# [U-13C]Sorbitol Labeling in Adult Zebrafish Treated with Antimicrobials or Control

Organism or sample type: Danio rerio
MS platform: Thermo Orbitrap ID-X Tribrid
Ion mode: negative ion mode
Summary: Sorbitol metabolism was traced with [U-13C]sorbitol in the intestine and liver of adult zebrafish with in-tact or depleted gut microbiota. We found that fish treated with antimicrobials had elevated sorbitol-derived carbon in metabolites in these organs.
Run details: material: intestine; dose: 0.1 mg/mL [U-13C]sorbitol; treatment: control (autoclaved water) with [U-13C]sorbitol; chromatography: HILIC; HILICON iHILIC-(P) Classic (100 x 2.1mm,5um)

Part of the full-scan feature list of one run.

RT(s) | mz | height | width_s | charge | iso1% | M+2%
445 | 275.054 | 1.7e4 | 20 | 1 | 11 | -
445 | 147.031 | 4.2e3 | 4 | - | - | -
445 | 218.034 | 4.1e3 | 6 | - | - | -
446 | 96.970 | 1.0e5 | 4 | - | - | -
446 | 136.863 | 4.7e3 | 6 | - | - | -
446 | 99.009 | 3.9e3 | 10 | - | - | -
446 | 209.949 | 3.5e3 | 7 | - | - | -
446 | 171.832 | 4.4e3 | 12 | - | - | -
446 | 153.868 | 3.8e3 | 30 | - | - | -
447 | 136.892 | 3.4e4 | 16 | - | - | -
447 | 169.835 | 7.4e3 | 10 | - | - | -
447 | 118.001 | 5.7e3 | 21 | - | - | -
447 | 98.968 | 3.7e3 | 4 | - | - | -
447 | 132.954 | 4.8e3 | 25 | - | - | -
447 | 286.188 | 4.7e3 | 13 | - | - | -
447 | 246.057 | 3.9e3 | 27 | - | - | -
447 | 280.070 | 3.4e3 | 14 | - | - | -
448 | 388.148 | 3.8e3 | 10 | - | - | -
448 | 245.043 | 3.5e3 | 8 | - | - | -
449 | 149.046 | 2.9e4 | 9 | - | - | -
449 | 142.998 | 6.5e3 | 13 | - | - | -
449 | 197.038 | 5.7e3 | 15 | - | - | -
449 | 99.009 | 4.1e3 | 12 | - | - | -
450 | 125.900 | 7.0e4 | 28 | - | - | -
450 | 75.009 | 3.9e3 | 5 | - | - | -
452 | 94.925 | 5.5e4 | 23 | - | - | -
452 | 186.088 | 1.3e4 | 10 | - | - | -
452 | 195.088 | 4.3e3 | 11 | - | - | -
452 | 144.869 | 4.0e3 | 21 | - | - | -
452 | 121.031 | 3.7e3 | 9 | - | - | -
452 | 120.038 | 1.8e4 | 30 | - | - | -
452 | 116.004 | 1.3e4 | 17 | - | - | -
452 | 243.011 | 3.6e3 | 25 | - | - | -
453 | 72.943 | 7.1e3 | 13 | - | - | -
453 | 199.035 | 5.8e3 | 19 | - | - | -
453 | 143.071 | 4.8e3 | 18 | - | - | -
453 | 136.863 | 4.6e3 | 7 | - | - | -
453 | 78.959 | 7.9e3 | 13 | - | - | -
454 | 92.928 | 8.5e4 | 14 | - | - | -
454 | 174.957 | 2.7e4 | 17 | - | - | -
